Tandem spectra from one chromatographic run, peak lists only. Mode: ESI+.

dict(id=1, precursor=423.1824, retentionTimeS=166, peak_list=[(109.063,0.09),(122.038,0.09),(124.049,0.21),(155.066,0.13),(161.067,0.13),(163.073,0.21),(165.089,0.14),(167.068,1.00),(193.083,0.44),(194.086,0.13),(207.098,0.11),(233.116,0.17),(237.111,0.13),(261.101,0.09),(291.094,0.09),(303.114,0.09),(323.122,0.13),(355.150,0.38),(367.233,0.11),(387.179,0.12),(405.190,0.13),(421.257,0.10)])

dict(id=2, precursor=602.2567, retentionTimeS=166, peak_list=[(99.044,0.14),(161.058,0.11),(167.069,0.34),(193.079,0.15),(219.099,0.17),(251.123,0.13),(261.105,0.28),(267.122,0.11),(291.118,0.19),(365.131,0.55),(366.133,0.15),(387.179,0.27),(388.178,0.11),(405.187,0.87),(406.195,0.13),(423.200,0.26),(424.200,0.16),(499.272,0.12),(587.326,1.00),(588.330,0.48),(599.209,0.34),(600.204,0.19)])

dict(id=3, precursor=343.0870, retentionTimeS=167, peak_list=[(97.028,0.04),(105.032,0.16),(123.007,0.03),(127.037,0.03),(140.046,0.04),(145.053,0.03),(155.070,0.06),(163.074,0.66),(164.078,0.11),(181.048,1.00),(182.052,0.10),(199.059,0.12),(325.090,0.16),(341.196,0.03)])

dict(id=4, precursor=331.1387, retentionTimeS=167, peak_list=[(105.031,0.21),(123.045,0.09),(137.057,0.09),(149.058,1.00),(150.060,0.07),(151.036,0.09),(151.073,0.19),(161.059,0.06),(181.067,0.08),(189.088,0.11),(197.058,0.16),(207.101,0.07),(223.076,0.13),(227.102,0.06),(253.120,0.05),(255.098,0.11),(269.076,0.05),(285.110,0.05),(286.114,0.09),(287.127,0.14),(293.207,0.05),(313.137,0.08)])

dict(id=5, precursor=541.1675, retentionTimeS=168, peak_list=[(135.071,0.08),(143.003,0.08),(153.052,0.11),(181.048,1.00),(182.051,0.13),(189.106,0.09),(200.096,0.08),(209.078,0.15),(250.089,0.08),(263.103,0.09),(277.103,0.08),(283.150,0.13),(305.132,0.08),(307.119,0.27),(307.154,0.12),(321.109,0.08),(325.092,0.10),(331.150,0.33),(332.155,0.11),(343.098,0.27),(387.014,0.08),(498.488,0.16)])

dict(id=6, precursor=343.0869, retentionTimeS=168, peak_list=[(105.031,0.12),(110.035,0.04),(137.022,0.03),(140.046,0.05),(153.053,0.05),(155.070,0.06),(163.074,0.47),(181.048,1.00),(182.050,0.15),(199.058,0.11),(325.089,0.24),(326.091,0.04),(341.187,0.04)])

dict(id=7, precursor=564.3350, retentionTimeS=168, peak_list=[(133.084,0.20),(177.109,0.24),(221.136,0.08),(247.092,0.03),(251.130,0.05),(265.160,0.10),(283.177,0.06),(307.151,0.05),(309.189,0.08),(325.173,0.04),(327.198,0.05),(337.104,0.08),(353.217,0.04),(355.236,0.03),(371.223,0.04),(441.252,0.05),(459.274,0.06),(460.874,0.03),(503.309,0.07),(547.331,1.00),(548.333,0.29),(549.339,0.08)])

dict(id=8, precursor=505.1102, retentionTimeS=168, peak_list=[(103.052,0.37),(110.973,0.32),(150.100,0.31),(155.021,0.37),(162.025,0.31),(181.048,0.95),(191.140,0.77),(209.151,1.00),(210.152,0.34),(213.114,0.34),(229.036,0.32),(243.153,0.37),(246.169,0.41),(265.098,0.47),(267.155,0.42),(279.119,0.35),(283.154,0.39),(327.080,0.34),(343.106,0.39),(374.084,0.34),(501.578,0.34),(503.118,0.35)])

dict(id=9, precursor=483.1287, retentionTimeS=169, peak_list=[(95.048,0.04),(110.035,0.04),(122.035,0.04),(129.101,0.04),(137.057,0.05),(138.032,0.07),(140.048,0.07),(151.037,0.09),(153.052,0.18),(181.048,1.00),(182.047,0.11),(183.057,0.06),(199.057,0.14),(231.062,0.10),(239.146,0.05),(241.064,0.06),(241.088,0.04),(249.077,0.06),(313.089,0.13),(325.087,0.15),(326.093,0.07),(343.100,0.17)])

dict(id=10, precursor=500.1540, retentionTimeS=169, peak_list=[(107.083,0.05),(123.043,0.05),(125.022,0.07),(133.096,0.06),(138.056,0.04),(140.045,0.06),(151.035,0.06),(153.052,0.17),(167.067,0.06),(173.985,0.05),(181.047,1.00),(182.050,0.09),(191.139,0.09),(199.057,0.09),(209.156,0.12),(261.107,0.07),(283.152,0.06),(325.091,0.14),(326.095,0.08),(343.100,0.26),(344.101,0.08),(432.105,0.06)])

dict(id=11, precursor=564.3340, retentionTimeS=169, peak_list=[(110.975,0.08),(133.085,0.18),(159.117,0.07),(169.092,0.08),(177.109,0.18),(221.140,0.10),(265.139,0.08),(265.159,0.14),(267.156,0.12),(283.160,0.08),(337.104,0.27),(365.130,0.09),(366.137,0.12),(397.246,0.07),(401.167,0.08),(412.108,0.11),(441.254,0.08),(547.330,1.00),(548.332,0.28),(549.330,0.11),(562.211,0.08),(562.687,0.08)])

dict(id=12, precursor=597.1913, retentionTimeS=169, peak_list=[(145.061,0.10),(159.076,0.13),(167.069,0.13),(181.044,0.18),(182.050,0.13),(189.089,0.19),(199.067,0.13),(219.100,0.09),(233.076,0.36),(249.110,1.00),(263.086,0.19),(265.142,0.09),(267.118,0.32),(337.100,0.21),(338.112,0.15),(357.140,0.09),(383.139,0.11),(403.140,0.10),(417.150,0.25),(418.156,0.10),(435.161,0.25),(579.216,0.09)])

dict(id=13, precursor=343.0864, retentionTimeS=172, peak_list=[(105.032,0.61),(115.055,0.05),(125.063,0.05),(133.064,0.05),(140.044,0.05),(153.067,0.05),(155.066,0.08),(163.073,1.00),(164.079,0.17),(181.047,0.52),(184.166,0.05),(199.062,0.11),(252.175,0.05),(265.071,0.07),(269.104,0.05),(291.097,0.05),(299.092,0.09),(309.177,0.05),(323.184,0.06),(325.089,0.31),(326.091,0.09),(328.167,0.05)])

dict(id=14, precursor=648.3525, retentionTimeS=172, peak_list=[(109.063,0.11),(111.044,0.12),(139.056,0.12),(142.078,0.10),(149.059,0.13),(177.112,0.10),(201.119,0.09),(267.155,0.14),(287.147,0.09),(307.144,0.18),(315.111,0.10),(335.147,0.12),(337.103,1.00),(338.111,0.24),(365.135,0.25),(527.316,0.10),(537.122,0.10),(542.967,0.11),(631.354,0.75),(631.412,0.14),(632.351,0.14),(633.359,0.14)])

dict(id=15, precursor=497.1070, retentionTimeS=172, peak_list=[(113.024,0.04),(123.043,0.06),(149.058,0.03),(153.054,0.09),(181.048,1.00),(182.050,0.07),(199.057,0.10),(279.132,0.05),(325.089,0.10),(326.098,0.03),(327.092,0.04),(337.100,0.12),(343.100,0.17),(347.108,0.04),(437.153,0.03),(495.185,0.04)])

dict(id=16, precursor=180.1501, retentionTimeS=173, peak_list=[(101.095,0.09),(107.069,0.46),(119.053,0.06),(126.043,0.13),(128.057,0.10),(129.021,0.05),(139.032,0.03),(145.017,0.06),(145.123,0.05),(154.074,0.13),(163.025,0.08),(163.105,0.03),(163.131,1.00),(164.136,0.08),(175.065,0.04)])

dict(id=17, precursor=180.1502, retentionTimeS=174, peak_list=[(101.093,0.08),(102.098,0.05),(106.036,0.06),(107.068,0.45),(108.074,0.06),(110.048,0.04),(113.032,0.04),(119.052,0.04),(122.061,0.04),(126.041,0.07),(128.058,0.04),(132.066,0.04),(141.089,0.04),(145.101,0.04),(147.044,0.05),(151.071,0.05),(154.076,0.08),(161.070,0.04),(163.027,0.09),(163.131,1.00),(164.135,0.10),(164.987,0.04)])

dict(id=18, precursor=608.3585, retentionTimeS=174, peak_list=[(133.084,0.05),(177.109,0.06),(193.122,0.07),(205.781,0.06),(209.091,0.05),(217.153,0.05),(267.155,1.00),(268.156,0.13),(295.089,0.05),(365.131,0.27),(365.184,0.07),(366.133,0.09),(367.130,0.08),(367.202,0.07),(447.174,0.06),(453.664,0.06),(521.121,0.07),(583.913,0.07),(591.350,0.18),(592.365,0.06),(593.370,0.05),(606.333,0.05)])

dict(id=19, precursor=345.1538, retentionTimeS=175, peak_list=[(105.031,0.38),(106.036,0.05),(121.061,0.07),(122.036,0.11),(131.048,0.05),(133.063,0.05),(137.058,0.40),(163.074,0.67),(163.132,0.08),(164.078,0.11),(181.044,0.07),(182.054,0.05),(185.113,1.00),(186.117,0.05),(191.032,0.18),(199.063,0.05),(221.039,0.05),(296.139,0.05),(299.091,0.08),(313.137,0.06),(317.101,0.08),(325.092,0.05)])

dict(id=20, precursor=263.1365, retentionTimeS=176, peak_list=[(97.097,0.09),(107.083,0.12),(110.104,0.06),(125.094,0.41),(127.111,0.09),(151.108,0.06),(153.090,0.06),(171.099,0.52),(172.103,0.10),(189.111,0.50),(190.112,0.17),(201.031,0.06),(209.152,0.53),(210.152,0.12),(225.052,0.06),(227.126,1.00),(227.161,0.22),(228.129,0.10),(245.136,0.87),(246.140,0.13),(247.149,0.06),(261.107,0.17)])

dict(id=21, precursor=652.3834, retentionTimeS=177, peak_list=[(133.085,0.16),(177.110,0.26),(209.160,0.06),(221.136,0.19),(243.148,0.07),(245.133,0.08),(265.156,0.08),(266.137,0.08),(309.190,0.11),(337.102,0.83),(338.108,0.35),(353.219,0.11),(365.131,0.15),(367.164,0.07),(371.203,0.11),(381.189,0.08),(393.186,0.18),(459.272,0.11),(623.858,0.07),(635.383,1.00),(636.387,0.49),(637.388,0.08)])

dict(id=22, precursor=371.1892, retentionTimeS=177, peak_list=[(109.063,0.08),(109.101,0.11),(117.069,0.11),(121.098,0.14),(122.072,0.35),(123.077,0.11),(133.100,0.98),(134.103,0.18),(136.079,0.09),(137.095,0.92),(138.096,0.15),(149.130,0.14),(157.103,0.08),(185.121,0.10),(191.141,1.00),(192.144,0.16),(208.117,0.08),(209.153,0.50),(210.154,0.12),(282.117,0.09),(369.222,0.24),(369.354,0.11)])

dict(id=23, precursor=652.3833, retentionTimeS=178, peak_list=[(118.098,0.08),(133.085,0.13),(162.093,0.09),(221.139,0.15),(289.034,0.08),(295.096,0.08),(302.976,0.09),(306.140,0.09),(310.171,0.12),(325.704,0.09),(337.102,1.00),(338.104,0.10),(339.106,0.12),(353.222,0.09),(365.134,0.12),(371.229,0.11),(517.288,0.10),(529.313,0.08),(559.824,0.09),(582.737,0.09),(635.386,0.48),(636.391,0.21)])

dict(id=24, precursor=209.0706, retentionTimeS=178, peak_list=[(89.033,0.11),(99.041,0.24),(103.054,0.19),(105.034,0.20),(109.100,0.12),(110.033,0.11),(118.038,0.22),(120.053,0.11),(121.065,0.17),(131.047,0.25),(145.028,0.55),(149.059,0.52),(159.044,0.19),(163.036,0.19),(163.075,0.12),(176.043,0.19),(177.052,1.00),(178.056,0.19),(181.083,0.17),(182.087,0.11),(191.069,0.94),(195.055,0.17)])

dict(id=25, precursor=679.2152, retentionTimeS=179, peak_list=[(111.074,0.06),(123.043,0.07),(137.059,0.04),(139.035,0.06),(144.995,0.04),(157.105,0.04),(173.105,0.05),(255.113,0.04),(279.066,0.05),(307.146,0.04),(308.150,0.06),(337.102,0.51),(338.110,0.14),(353.194,0.07),(365.134,1.00),(366.140,0.22),(419.209,0.05),(458.150,0.04),(570.183,0.04),(649.527,0.05),(671.920,0.04),(677.282,0.05)])

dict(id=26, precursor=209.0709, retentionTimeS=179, peak_list=[(91.054,0.11),(103.053,0.09),(105.031,0.11),(107.048,0.08),(117.030,0.05),(121.063,0.22),(121.096,0.05),(131.047,0.11),(133.025,0.06),(135.043,0.06),(145.027,0.21),(147.045,0.06),(149.058,0.45),(153.052,0.06),(159.046,0.08),(177.053,1.00),(178.057,0.13),(181.048,0.07),(181.085,0.26),(191.069,0.53),(192.071,0.13),(194.058,0.07)])

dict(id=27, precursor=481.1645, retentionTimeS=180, peak_list=[(105.034,0.10),(109.064,0.11),(137.058,1.00),(138.061,0.20),(163.069,0.16),(177.123,0.10),(185.118,0.18),(282.117,0.11),(283.095,0.12),(285.109,0.40),(295.089,0.10),(297.110,0.31),(335.111,0.12),(401.143,0.16),(409.098,0.10),(421.164,0.32),(422.157,0.10),(428.525,0.11),(433.159,0.20),(441.199,0.11),(445.166,0.14),(451.173,0.13)])

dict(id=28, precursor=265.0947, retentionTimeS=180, peak_list=[(99.044,0.09),(115.053,0.53),(117.068,0.08),(123.080,0.09),(127.055,0.08),(128.061,0.13),(145.064,0.30),(147.044,0.11),(155.058,0.15),(156.057,0.09),(173.058,1.00),(174.063,0.10),(175.036,0.09),(189.132,0.11),(190.061,0.58),(203.068,0.26),(205.083,0.99),(206.085,0.26),(209.117,0.25),(217.084,0.62),(235.093,0.12),(249.145,0.09)])

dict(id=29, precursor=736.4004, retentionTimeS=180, peak_list=[(111.048,0.19),(133.087,0.49),(136.087,0.16),(151.076,0.18),(157.088,0.16),(181.042,0.21),(185.030,0.15),(193.119,0.15),(203.145,0.17),(205.085,0.18),(229.088,0.16),(261.138,0.15),(267.088,0.16),(267.127,0.15),(481.262,0.15),(593.334,0.21),(601.198,0.16),(634.826,0.18),(668.754,0.16),(719.401,1.00),(720.415,0.44),(721.391,0.17)])

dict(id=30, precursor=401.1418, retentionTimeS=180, peak_list=[(129.071,0.18),(156.053,0.20),(167.069,0.49),(177.054,0.18),(178.076,0.21),(205.083,0.47),(207.068,0.18),(209.057,0.22),(217.084,0.89),(218.088,0.18),(219.080,0.28),(247.093,0.61),(255.064,0.22),(272.149,0.55),(323.122,0.20),(330.108,0.24),(331.113,0.42),(339.114,0.20),(351.120,0.58),(352.127,0.33),(383.143,1.00),(384.149,0.38)])

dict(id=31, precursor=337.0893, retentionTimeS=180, peak_list=[(105.030,0.42),(105.068,0.40),(128.981,0.46),(131.046,0.46),(139.070,0.39),(150.074,0.46),(192.029,0.40),(206.975,0.39),(207.098,0.42),(207.203,0.46),(227.019,0.42),(232.016,0.49),(249.037,0.39),(256.133,0.56),(273.074,0.47),(283.150,0.61),(295.041,0.81),(301.044,0.44),(326.099,0.40),(328.992,0.42),(335.146,0.68),(335.177,1.00)])

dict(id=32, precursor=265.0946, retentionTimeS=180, peak_list=[(115.052,0.14),(116.058,0.06),(127.053,0.06),(128.061,0.08),(131.049,0.07),(145.064,0.13),(155.059,0.10),(157.060,0.05),(167.068,0.07),(173.058,0.73),(174.061,0.08),(187.071,0.09),(190.061,0.40),(203.068,0.09),(205.084,1.00),(206.086,0.06),(207.136,0.06),(209.115,0.33),(217.084,0.32),(235.096,0.05),(249.148,0.15),(263.124,0.11)])

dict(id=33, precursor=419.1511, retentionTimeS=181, peak_list=[(115.053,0.23),(117.068,0.09),(145.064,0.27),(155.061,0.08),(156.055,0.09),(167.069,0.30),(173.057,0.20),(190.061,0.21),(205.084,1.00),(206.088,0.15),(217.084,0.47),(223.093,0.08),(235.095,0.40),(247.094,0.14),(265.106,0.29),(293.076,0.07),(323.127,0.07),(330.110,0.14),(331.112,0.10),(352.121,0.09),(383.143,0.20),(401.158,0.14)])

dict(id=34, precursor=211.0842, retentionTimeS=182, peak_list=[(105.031,0.53),(109.061,0.24),(111.080,0.14),(121.099,0.13),(123.082,0.15),(124.048,0.14),(126.099,0.16),(133.027,0.12),(135.078,0.21),(137.061,0.19),(143.992,0.15),(147.114,0.14),(149.058,1.00),(150.063,0.18),(163.110,0.12),(165.086,0.24),(165.160,0.13),(167.067,0.41),(168.070,0.14),(171.112,0.14),(173.131,0.14),(181.081,0.14)])

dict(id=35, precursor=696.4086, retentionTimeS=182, peak_list=[(99.042,0.14),(133.081,0.27),(149.094,0.15),(177.059,0.14),(177.112,0.15),(201.051,0.14),(211.091,0.16),(273.117,0.17),(339.182,0.16),(395.011,0.16),(410.120,0.15),(431.270,0.17),(494.126,0.14),(513.235,0.18),(529.212,0.14),(566.543,0.16),(587.344,0.16),(635.382,0.16),(653.668,0.14),(679.412,1.00),(680.416,0.52),(681.414,0.15)])

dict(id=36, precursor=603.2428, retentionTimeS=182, peak_list=[(209.046,0.19),(227.057,0.35),(228.059,0.04),(245.068,0.49),(246.071,0.06),(263.078,0.22),(365.134,0.05),(415.163,1.00),(416.164,0.19),(417.165,0.07),(433.172,0.04)])

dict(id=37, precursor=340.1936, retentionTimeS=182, peak_list=[(97.067,0.07),(105.031,0.36),(133.064,0.06),(133.088,0.08),(146.091,0.07),(155.101,0.07),(161.065,0.07),(163.074,1.00),(163.105,0.06),(172.107,0.06),(194.071,0.07),(203.108,0.06),(217.121,0.07),(221.135,0.07),(223.055,0.06),(267.157,0.11),(274.149,0.07),(278.217,0.06),(303.184,0.07),(320.170,0.06),(338.105,0.36),(338.338,0.14)])

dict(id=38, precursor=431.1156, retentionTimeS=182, peak_list=[(112.968,0.17),(137.002,0.17),(149.023,0.18),(163.072,0.19),(168.989,0.23),(176.983,0.17),(181.047,0.21),(181.094,0.17),(185.997,0.19),(187.000,0.19),(207.138,0.28),(225.016,0.23),(241.032,0.17),(243.031,0.48),(261.040,1.00),(279.050,0.38),(288.166,0.17),(395.238,0.25),(412.119,0.71),(413.125,0.36),(414.124,0.24),(429.139,0.25)])

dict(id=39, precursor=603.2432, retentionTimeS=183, peak_list=[(100.045,0.11),(121.096,0.11),(151.042,0.11),(151.149,0.11),(169.123,0.11),(181.048,0.16),(209.048,0.16),(209.078,0.15),(210.050,0.15),(211.088,0.17),(227.057,0.41),(245.067,0.27),(261.110,0.11),(286.212,0.11),(307.151,0.21),(323.179,0.14),(338.105,0.15),(343.143,0.11),(365.131,0.47),(395.206,0.17),(415.162,1.00),(416.163,0.22)])

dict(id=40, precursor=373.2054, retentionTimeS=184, peak_list=[(105.068,0.03),(109.099,0.14),(119.084,0.05),(121.098,0.03),(123.076,0.04),(133.100,0.10),(135.116,0.22),(137.092,0.05),(151.109,0.06),(175.146,0.13),(179.069,0.04),(193.156,0.43),(194.158,0.10),(211.168,1.00),(212.172,0.10)])

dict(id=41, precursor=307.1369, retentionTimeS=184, peak_list=[(91.050,0.72),(105.070,0.79),(163.031,0.72),(165.043,0.69),(165.081,0.76),(165.124,0.65),(176.147,0.69),(181.082,0.83),(189.126,0.65),(193.044,0.72),(194.001,0.69),(203.073,0.72),(210.075,0.90),(219.869,0.72),(220.996,0.79),(229.108,0.72),(238.235,0.97),(239.058,1.00),(243.170,0.97),(250.104,0.93),(251.171,0.69),(291.186,0.69)])

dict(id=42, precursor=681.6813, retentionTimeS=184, peak_list=[(122.039,0.04),(129.058,0.04),(155.081,0.04),(189.115,0.05),(210.092,0.04),(229.142,0.04),(239.064,0.04),(273.012,0.04),(285.191,0.04),(307.148,0.07),(312.121,0.04),(337.103,0.70),(338.105,0.15),(351.003,0.04),(365.135,1.00),(365.199,0.06),(366.139,0.42),(367.141,0.04),(367.207,0.08),(373.108,0.04),(556.180,0.04),(652.240,0.04)])

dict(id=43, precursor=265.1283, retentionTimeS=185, peak_list=[(112.080,0.22),(127.073,0.32),(129.070,0.18),(155.063,0.18),(155.105,0.35),(159.077,0.21),(173.058,0.28),(177.094,0.21),(185.063,0.18),(187.110,0.19),(191.106,0.55),(197.113,0.26),(201.127,0.32),(205.085,0.54),(209.115,1.00),(210.122,0.18),(213.130,0.20),(215.026,0.19),(217.092,0.18),(219.059,0.18),(229.140,0.27),(249.147,0.37)])

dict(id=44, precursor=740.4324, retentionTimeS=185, peak_list=[(105.073,0.22),(125.058,0.20),(151.076,0.27),(167.072,0.21),(177.091,0.19),(183.053,0.24),(188.074,0.21),(203.052,0.20),(237.125,0.19),(249.149,0.24),(265.134,0.21),(281.147,0.30),(295.185,0.24),(311.243,0.21),(313.102,0.21),(395.204,0.29),(496.666,0.20),(498.210,0.22),(498.698,0.21),(655.204,0.22),(723.432,1.00),(724.452,0.40)])

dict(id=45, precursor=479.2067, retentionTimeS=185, peak_list=[(105.066,0.10),(107.048,1.00),(108.050,0.11),(115.053,0.10),(117.069,0.09),(131.049,0.10),(133.064,0.22),(137.057,0.19),(145.063,0.19),(147.079,0.18),(159.081,0.10),(161.094,0.11),(187.109,0.28),(265.138,0.11),(281.151,0.58),(282.154,0.17),(299.163,0.33),(313.142,0.11),(317.173,0.11),(323.158,0.10),(331.152,0.23),(367.149,0.12)])

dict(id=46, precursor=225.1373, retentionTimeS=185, peak_list=[(99.081,0.07),(105.033,0.10),(105.069,0.07),(109.062,0.07),(110.070,0.08),(115.048,0.07),(116.059,0.07),(119.083,0.08),(123.084,0.07),(137.096,0.35),(141.958,0.10),(163.064,0.07),(165.100,0.07),(165.127,0.11),(171.118,0.07),(191.000,0.07),(193.069,0.07),(193.097,0.07),(207.030,0.07),(207.135,1.00),(208.140,0.28),(209.153,0.09)])

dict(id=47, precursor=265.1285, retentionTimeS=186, peak_list=[(99.044,0.31),(103.054,0.39),(107.047,0.28),(116.057,0.33),(139.108,0.51),(151.108,0.29),(163.079,0.29),(174.965,0.29),(182.067,0.33),(207.132,0.29),(209.117,1.00),(210.123,0.59),(222.162,0.32),(223.013,0.29),(223.098,0.33),(227.016,0.33),(227.059,0.35),(229.144,0.31),(243.145,0.33),(247.145,0.31),(248.149,0.32),(249.145,0.56)])

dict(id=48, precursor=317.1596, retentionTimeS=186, peak_list=[(91.054,0.09),(95.048,0.09),(99.043,0.08),(105.032,0.38),(105.072,0.11),(107.047,0.59),(111.080,0.09),(121.099,0.10),(132.056,0.08),(149.058,1.00),(150.061,0.09),(159.043,0.08),(165.068,0.09),(176.124,0.08),(177.088,0.54),(183.099,0.08),(187.110,0.10),(239.125,0.09),(257.123,0.09),(264.136,0.10),(279.033,0.09),(279.135,0.09)])

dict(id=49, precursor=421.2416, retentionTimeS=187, peak_list=[(121.066,0.09),(133.084,0.30),(211.076,0.10),(216.076,0.11),(235.089,0.15),(244.135,0.11),(248.080,0.12),(261.107,0.30),(263.150,0.14),(307.675,0.09),(371.198,0.15),(401.157,0.15),(403.133,0.14),(404.227,0.55),(404.732,0.38),(412.744,0.90),(413.247,0.51),(413.758,0.15),(414.250,0.10),(415.225,1.00),(415.726,0.14),(419.169,0.18)])

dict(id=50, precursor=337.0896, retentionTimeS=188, peak_list=[(109.065,0.35),(115.056,0.38),(120.075,0.38),(123.045,0.37),(151.064,0.37),(161.054,0.38),(166.089,0.38),(169.038,0.38),(173.128,0.38),(177.072,0.35),(181.121,0.37),(191.027,0.35),(203.126,0.68),(209.059,0.37),(209.111,0.72),(221.961,0.43),(274.093,0.42),(284.153,0.37),(301.168,0.45),(317.069,0.37),(321.066,0.37),(335.179,1.00)])

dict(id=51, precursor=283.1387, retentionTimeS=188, peak_list=[(91.054,0.18),(109.063,0.15),(111.047,0.26),(127.069,0.25),(128.084,0.18),(135.116,0.23),(138.056,0.15),(141.092,0.15),(143.108,0.16),(155.110,0.16),(164.086,0.15),(177.162,0.16),(181.118,0.27),(205.062,0.17),(224.099,0.16),(225.117,0.16),(225.225,0.15),(228.119,0.18),(253.085,1.00),(269.138,0.18),(281.130,0.32),(281.169,0.21)])

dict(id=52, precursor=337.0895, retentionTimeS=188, peak_list=[(116.072,0.56),(116.984,0.44),(121.061,0.40),(123.122,0.45),(125.095,0.40),(133.089,0.44),(149.055,0.44),(153.131,0.45),(155.108,0.42),(163.110,0.42),(183.096,0.49),(189.071,0.42),(209.114,0.64),(217.015,0.44),(244.107,0.51),(254.256,0.44),(258.077,0.67),(283.161,0.87),(301.161,0.42),(315.113,0.45),(317.066,0.47),(335.179,1.00)])

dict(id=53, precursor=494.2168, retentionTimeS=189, peak_list=[(107.048,0.43),(108.050,0.10),(121.064,0.06),(125.060,0.05),(133.063,0.22),(149.059,0.27),(165.089,0.12),(177.090,0.21),(185.092,0.06),(191.106,0.05),(255.113,0.04),(279.139,0.06),(295.130,0.05),(297.147,1.00),(298.147,0.24),(299.156,0.05),(315.157,0.66),(316.161,0.22),(317.166,0.06),(321.107,0.06),(335.189,0.05),(348.115,0.05)])

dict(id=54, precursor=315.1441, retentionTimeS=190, peak_list=[(103.054,0.05),(105.033,0.38),(107.048,0.61),(108.054,0.11),(111.038,0.05),(123.041,0.06),(133.063,0.53),(134.068,0.09),(149.058,1.00),(149.096,0.05),(150.063,0.15),(151.064,0.05),(177.090,0.31),(189.101,0.05),(191.108,0.08),(201.093,0.05),(213.091,0.05),(218.065,0.07),(237.090,0.07),(252.211,0.05),(295.132,0.06),(295.195,0.07)])

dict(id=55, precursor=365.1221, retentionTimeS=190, peak_list=[(106.036,0.40),(117.069,0.38),(133.077,0.40),(137.056,0.55),(142.075,0.38),(149.021,0.42),(149.060,0.45),(162.066,0.51),(169.083,0.38),(175.109,0.38),(185.112,0.44),(205.122,0.44),(210.159,0.42),(219.076,0.45),(225.094,0.60),(226.136,0.40),(243.100,0.69),(251.086,0.42),(267.079,0.40),(291.194,0.75),(310.157,0.56),(363.178,1.00)])

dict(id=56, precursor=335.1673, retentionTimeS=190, peak_list=[(106.039,0.26),(115.061,0.26),(121.101,0.62),(137.060,0.30),(145.101,0.33),(149.059,1.00),(150.061,0.95),(151.040,0.26),(177.051,0.29),(191.151,0.33),(199.127,0.30),(219.129,0.30),(221.109,0.34),(240.223,0.30),(255.154,0.30),(264.130,0.50),(273.258,0.38),(276.052,0.28),(280.200,0.33),(289.119,0.28),(317.082,0.29),(319.157,0.30)])

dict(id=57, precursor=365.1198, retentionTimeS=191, peak_list=[(91.048,0.22),(105.070,0.44),(128.057,0.38),(132.052,0.24),(132.113,0.22),(133.064,0.38),(133.086,0.22),(137.058,1.00),(137.928,0.25),(153.092,0.24),(163.071,0.44),(206.126,0.23),(211.131,0.26),(217.095,0.24),(231.120,0.26),(243.091,0.32),(291.196,0.23),(295.128,0.41),(296.135,0.29),(325.141,0.23),(327.157,0.27),(363.174,0.26)])

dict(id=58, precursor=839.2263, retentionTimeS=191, peak_list=[(140.050,0.11),(151.038,0.51),(155.068,0.12),(169.049,0.15),(181.007,0.11),(181.047,1.00),(185.081,0.29),(199.060,0.15),(211.053,0.11),(241.072,0.12),(248.102,0.11),(275.083,0.18),(283.093,0.11),(293.101,0.19),(295.084,0.27),(301.091,0.24),(313.087,0.42),(325.091,0.20),(343.099,0.45),(345.105,0.12),(527.183,0.21),(655.185,0.14)])

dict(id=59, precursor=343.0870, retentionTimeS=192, peak_list=[(99.040,0.06),(105.032,0.75),(106.036,0.05),(109.025,0.11),(114.129,0.05),(137.058,0.11),(138.028,0.04),(150.983,0.10),(163.074,1.00),(164.077,0.20),(181.048,0.43),(182.052,0.09),(199.057,0.05),(238.058,0.07),(239.055,0.05),(265.011,0.06),(283.023,0.10),(284.029,0.07),(325.091,0.19),(326.097,0.05),(329.190,0.05),(341.190,0.05)])

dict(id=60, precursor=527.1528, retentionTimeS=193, peak_list=[(125.021,0.05),(125.057,0.10),(140.044,0.10),(145.050,0.04),(149.057,0.08),(153.053,0.22),(154.059,0.06),(165.085,0.04),(177.092,0.05),(181.048,1.00),(182.050,0.10),(185.078,0.26),(199.061,0.18),(211.093,0.07),(233.076,0.13),(265.155,0.04),(283.074,0.06),(291.154,0.04),(319.151,0.05),(325.092,0.08),(343.100,0.21),(344.105,0.04)])

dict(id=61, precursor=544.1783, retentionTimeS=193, peak_list=[(125.060,0.07),(137.095,0.06),(149.058,0.12),(154.067,0.08),(165.050,0.06),(181.047,0.63),(184.104,0.07),(185.078,0.11),(199.057,0.07),(209.154,0.07),(218.133,0.06),(233.074,0.27),(333.010,0.07),(335.143,0.09),(335.194,0.08),(337.104,1.00),(338.108,0.17),(343.101,0.12),(344.101,0.08),(360.210,0.07),(369.155,0.10),(507.490,0.07)])

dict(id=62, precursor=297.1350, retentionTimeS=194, peak_list=[(105.032,0.38),(107.048,0.29),(147.081,0.20),(147.114,0.20),(152.058,0.23),(165.067,0.55),(177.091,0.33),(180.089,0.18),(189.069,0.20),(199.072,0.19),(211.073,0.30),(212.078,0.24),(218.069,0.19),(221.090,0.26),(223.072,0.39),(237.089,0.64),(238.093,0.27),(247.082,0.18),(251.108,0.38),(257.244,0.25),(261.117,0.21),(279.137,1.00)])

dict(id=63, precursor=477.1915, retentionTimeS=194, peak_list=[(151.035,0.07),(199.072,0.07),(209.095,0.08),(211.073,0.15),(214.093,0.07),(219.079,0.08),(220.083,0.07),(223.073,0.17),(225.088,0.11),(231.077,0.07),(233.093,0.12),(235.075,0.08),(236.079,0.10),(237.090,0.08),(238.096,0.07),(267.153,0.11),(279.136,0.51),(280.136,0.17),(297.146,1.00),(298.150,0.27),(313.089,0.07),(315.156,0.08)])

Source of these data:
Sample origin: Homo sapiens
MS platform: maXis
Material: skin swab
Title: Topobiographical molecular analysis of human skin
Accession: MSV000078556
